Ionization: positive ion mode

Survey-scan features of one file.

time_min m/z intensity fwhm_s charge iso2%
4.14 894.539 1.2e4 1 2 -
4.15 904.549 3.5e4 3 2 -
4.15 726.056 3.4e4 2 - -
4.15 605.556 3.3e4 3 - -
4.15 602.370 3.1e4 3 3 -
4.15 903.056 2.9e4 3 1 82
4.15 718.842 2.9e4 3 - -
4.15 893.297 2.8e4 2 2 -
4.15 727.649 2.7e4 2 - -
4.15 728.241 2.1e4 3 - -
4.15 726.857 1.9e4 3 - -
4.15 719.238 1.7e4 2 - -
4.15 603.194 1.7e4 2 3 -
4.15 606.039 1.7e4 2 3 -
4.15 714.250 1.6e4 2 - -
4.15 894.783 1.4e4 2 - -
4.15 905.787 1.4e4 2 - -
4.15 722.849 1.4e4 2 - -
4.15 723.444 1.3e4 5 - -
4.15 735.462 3.5e4 2 - -
4.15 612.718 3.5e4 3 3 -
4.15 915.558 3.5e4 3 2 -
4.15 727.050 3.2e4 3 1 -
4.15 734.860 3.0e4 2 - -
4.15 612.882 2.8e4 3 3 -
4.15 620.063 2.6e4 3 2 -
4.15 606.202 2.6e4 2 1 -
4.15 914.065 2.3e4 3 1 106
4.15 610.702 1.9e4 2 - -
4.15 740.457 1.5e4 2 - -
4.15 723.048 1.4e4 2 - -
4.15 611.704 1.3e4 2 3 -
4.15 737.447 1.2e4 2 - -
4.15 736.653 1.2e4 2 - -
4.15 619.380 1.2e4 1 - -
4.15 613.879 1.2e4 2 - -
4.15 728.641 1.1e4 2 - -
4.15 917.039 1.0e4 1 - -
4.15 604.199 9.8e3 2 3 -
4.15 626.877 9.6e3 1 3 -
